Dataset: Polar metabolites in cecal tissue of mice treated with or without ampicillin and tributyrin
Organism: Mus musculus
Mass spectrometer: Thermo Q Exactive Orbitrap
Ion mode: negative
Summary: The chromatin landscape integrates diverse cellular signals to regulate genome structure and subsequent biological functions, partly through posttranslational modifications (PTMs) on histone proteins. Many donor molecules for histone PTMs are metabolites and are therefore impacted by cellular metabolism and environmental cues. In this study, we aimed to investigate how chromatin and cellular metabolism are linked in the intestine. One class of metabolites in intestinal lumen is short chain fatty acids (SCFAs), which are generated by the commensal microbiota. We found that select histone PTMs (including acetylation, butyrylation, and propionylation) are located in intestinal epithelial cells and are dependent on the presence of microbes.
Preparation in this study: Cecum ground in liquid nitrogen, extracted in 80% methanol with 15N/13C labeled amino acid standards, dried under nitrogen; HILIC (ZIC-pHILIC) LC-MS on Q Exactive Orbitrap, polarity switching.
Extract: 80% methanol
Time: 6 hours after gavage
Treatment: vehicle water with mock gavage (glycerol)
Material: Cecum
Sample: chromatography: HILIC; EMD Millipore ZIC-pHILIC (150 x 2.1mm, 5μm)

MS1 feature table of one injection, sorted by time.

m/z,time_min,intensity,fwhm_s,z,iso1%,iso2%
137.047,3.91,3.7e4,17,-,-,-
115.051,3.91,2.7e4,23,-,-,-
157.052,3.94,2.8e5,21,-,-,-
122.036,3.94,2.5e5,6,-,-,-
90.010,3.94,1.7e5,19,-,-,-
172.063,3.94,1.5e5,21,-,-,-
67.030,3.94,1.4e5,21,-,-,-
161.083,3.94,1.2e5,21,-,-,-
116.025,3.94,1.1e5,21,-,-,-
177.078,3.94,1.1e5,21,-,-,-
59.985,3.94,1.1e5,34,-,-,-
94.041,3.94,1.0e5,21,-,-,-
80.025,3.94,9.3e4,13,-,-,-
225.089,3.94,8.3e4,19,-,-,-
202.073,3.94,7.8e4,13,-,-,-
146.055,3.94,6.7e4,19,-,-,-
135.056,3.94,6.5e4,21,-,-,-
79.030,3.94,6.5e4,26,-,-,-
123.068,3.94,6.3e4,19,-,-,-
200.094,3.94,6.0e4,23,-,-,-
119.036,3.94,5.7e4,11,-,-,-
119.025,3.94,5.1e4,26,-,-,-
134.060,3.94,4.8e4,15,-,-,-
221.082,3.94,4.7e4,15,-,-,-
212.094,3.94,4.7e4,21,-,-,-
109.052,3.94,4.7e4,13,-,-,-
77.015,3.94,4.3e4,6,-,-,-
143.036,3.94,4.2e4,8,-,-,-
188.058,3.94,4.1e4,17,-,-,-
108.033,3.94,3.6e4,15,-,-,-
201.089,3.94,3.6e4,17,-,-,-
64.019,3.94,3.2e4,17,-,-,-
83.044,3.94,3.2e4,30,-,-,-
137.072,3.94,3.1e4,8,-,-,-
187.134,3.94,2.8e4,11,-,-,-
68.996,3.98,3.0e5,13,-,-,-
93.034,3.98,1.6e5,15,-,-,-
60.977,3.98,1.3e5,17,-,-,-
61.008,3.98,1.2e5,9,-,-,-
129.092,3.98,8.6e4,52,-,-,-
61.024,3.98,3.2e4,11,-,-,-
269.045,3.98,2.7e4,26,-,-,-
501.305,3.98,2.8e4,36,1,35,-
93.009,4.01,1.2e5,6,-,-,-
165.019,4.01,5.5e4,58,-,-,-
60.931,4.01,3.7e4,24,-,-,-
159.103,4.01,3.3e4,20,-,-,-
191.094,4.01,3.1e4,17,-,-,-
571.003,4.01,8.2e4,13,1,18,35
569.006,4.01,7.3e4,15,1,21,-
96.057,4.04,2.1e5,26,-,-,-
150.067,4.04,2.0e5,30,-,-,-
104.026,4.04,1.0e5,23,-,-,-
162.078,4.04,9.5e4,23,-,-,-
173.991,4.04,6.9e4,13,-,-,-
146.036,4.04,6.6e4,32,-,-,-
120.020,4.04,6.0e4,21,-,-,-
110.044,4.04,5.9e4,24,-,-,-
133.060,4.04,5.6e4,21,-,-,-
152.046,4.04,5.3e4,26,-,-,-
173.047,4.04,5.0e4,26,-,-,-
79.957,4.04,4.9e4,15,-,-,-
187.062,4.04,4.8e4,21,-,-,-
85.004,4.04,4.4e4,73,-,-,-
164.083,4.04,3.7e4,37,-,-,-
151.062,4.04,3.6e4,9,-,-,-
112.040,4.04,3.6e4,26,-,-,-
111.039,4.04,3.4e4,7,-,-,-
111.056,4.04,3.3e4,7,-,-,-
127.015,4.04,2.8e4,9,-,-,-
869.555,4.04,8.4e4,30,1,32,-
171.068,4.07,2.4e5,24,-,-,-
159.067,4.07,2.3e5,24,-,-,-
73.015,4.07,2.2e5,20,-,-,-
144.057,4.07,1.3e5,21,-,-,-
175.062,4.07,1.3e5,19,-,-,-
108.040,4.07,8.6e4,21,-,-,-
213.089,4.07,8.3e4,23,-,-,-
189.078,4.07,8.1e4,26,-,-,-
160.063,4.07,7.4e4,7,-,-,-
174.078,4.07,7.3e4,23,-,-,-
187.098,4.07,6.9e4,15,-,-,-
184.063,4.07,6.4e4,7,-,-,-
89.015,4.07,6.3e4,21,-,-,-
117.021,4.07,6.3e4,19,-,-,-
158.047,4.07,6.2e4,21,-,-,-
185.083,4.07,6.1e4,7,-,-,-
190.073,4.07,5.9e4,24,-,-,-
142.041,4.07,4.5e4,15,-,-,-
156.057,4.07,4.2e4,9,-,-,-
169.087,4.07,4.1e4,17,-,-,-
93.046,4.07,3.7e4,21,-,-,-
199.074,4.07,3.6e4,7,-,-,-
214.073,4.07,2.9e4,7,-,-,-
60.978,4.10,1.2e5,7,-,-,-
196.025,4.10,1.1e5,13,-,-,-
154.064,4.10,3.3e4,13,-,-,-
199.061,4.10,3.3e4,24,-,-,-
338.197,4.10,3.3e4,76,-,-,-
208.073,4.10,2.9e4,7,-,-,-
470.299,4.11,7.9e4,39,-,-,-
871.573,4.11,3.9e4,26,-,-,-
116.929,4.13,1.9e5,19,-,-,-
155.071,4.13,1.1e5,17,-,-,-
270.117,4.13,5.5e4,17,-,-,-
218.997,4.16,2.7e5,13,-,-,-
61.008,4.16,1.2e5,13,-,-,-
274.124,4.16,3.9e4,17,-,-,-
469.296,4.17,2.5e5,43,-,-,-
871.534,4.17,1.3e5,37,-,-,-
132.868,4.19,9.2e4,16,-,-,-
166.062,4.19,4.7e4,49,-,-,-
221.155,4.19,3.9e4,9,-,-,-
188.094,4.19,3.6e4,13,-,-,-
293.016,4.19,3.5e4,9,-,-,-
141.019,4.19,3.3e4,22,-,-,-
496.273,4.20,3.6e4,35,-,-,-
257.082,4.22,1.9e5,37,1,16,-
175.098,4.22,8.7e4,13,-,-,-
194.974,4.22,8.1e4,18,-,-,-
125.900,4.22,7.9e4,7,-,-,-
134.865,4.22,5.4e4,13,-,-,-
391.285,4.22,4.2e4,28,-,-,-
171.832,4.22,2.9e4,11,-,-,-
873.548,4.23,5.8e4,42,1,46,-
697.292,4.23,3.6e4,113,-,-,-
869.518,4.23,3.3e4,35,1,44,-
102.056,4.25,2.1e5,28,-,-,-
60.977,4.25,1.2e5,16,-,-,-
117.931,4.25,1.1e5,9,-,-,-
333.007,4.25,6.5e4,15,-,-,-
167.837,4.25,5.5e4,11,-,-,-
169.834,4.25,5.0e4,13,-,-,-
127.076,4.25,4.0e4,18,-,-,-
128.072,4.25,3.7e4,96,-,-,-
113.055,4.25,3.0e4,61,-,-,-
294.800,4.28,2.9e5,7,-,-,-
89.941,4.28,2.1e5,11,-,-,-
292.801,4.28,1.9e5,7,-,-,-
130.931,4.28,1.8e5,15,-,-,-
105.936,4.28,1.3e5,16,-,-,-
61.008,4.28,1.2e5,5,-,-,-
212.835,4.28,1.0e5,9,-,-,-
296.798,4.28,1.0e5,7,3,37,-
214.833,4.28,1.0e5,7,-,-,-
91.939,4.28,8.1e4,15,-,-,-
107.934,4.28,7.9e4,11,-,-,-
80.965,4.28,5.2e4,15,-,-,-
173.118,4.28,4.2e4,11,-,-,-
135.051,4.28,3.9e4,11,-,-,-
116.976,4.28,3.3e4,13,-,-,-
116.893,4.28,3.1e4,9,-,-,-
307.166,4.28,3.0e4,51,-,-,-
339.044,4.28,3.0e4,17,-,-,-
88.933,4.28,3.0e4,9,-,-,-
855.503,4.29,2.8e5,37,1,52,-
872.538,4.29,6.7e4,35,-,-,-
472.665,4.29,3.3e4,9,-,-,-
474.663,4.29,3.1e4,7,-,-,-
584.054,4.29,2.8e4,11,-,-,-
196.011,4.31,7.5e4,9,-,-,-
132.929,4.31,6.9e4,15,-,-,-
207.051,4.31,4.6e4,140,-,-,-
127.897,4.31,4.0e4,20,-,-,-
61.024,4.31,3.3e4,39,-,-,-
208.073,4.31,2.7e4,9,-,-,-
213.964,4.34,1.1e5,13,-,-,-
79.957,4.34,1.0e5,11,-,-,-
80.012,4.34,3.6e4,39,-,-,-
343.140,4.34,2.8e4,28,-,-,-
109.029,4.38,2.9e5,15,-,-,-
189.986,4.38,1.4e5,11,-,-,-
61.008,4.38,1.2e5,5,-,-,-
196.972,4.38,4.8e4,18,-,-,-
849.549,4.38,8.1e4,42,-,-,-
100.041,4.41,4.6e4,71,-,-,-
92.007,4.41,2.8e4,7,-,-,-
122.898,4.44,1.5e5,13,-,-,-
224.894,4.44,1.1e5,11,-,-,-
186.031,4.44,3.8e4,17,-,-,-
83.001,4.44,3.0e4,17,-,-,-
265.148,4.44,2.8e4,26,-,-,-
126.020,4.44,2.8e4,13,-,-,-
831.503,4.44,1.2e5,37,-,-,-
847.534,4.44,1.2e5,39,1,55,-
832.511,4.44,1.1e5,44,-,-,-
73.015,4.47,2.7e5,20,-,-,-
222.897,4.47,1.3e5,11,-,-,-
74.025,4.47,9.1e4,379,-,-,-
101.036,4.47,6.5e4,37,-,-,-
146.036,4.47,6.4e4,22,-,-,-
138.031,4.47,5.9e4,35,-,-,-
152.046,4.47,5.5e4,11,-,-,-
125.900,4.47,5.5e4,11,-,-,-
226.891,4.47,3.6e4,9,-,-,-
105.961,4.47,3.1e4,29,-,-,-
72.009,4.47,3.0e4,20,-,-,-
229.108,4.47,3.0e4,15,-,-,-
485.291,4.47,1.8e5,46,-,-,-
186.078,4.50,3.1e5,7,-,-,-
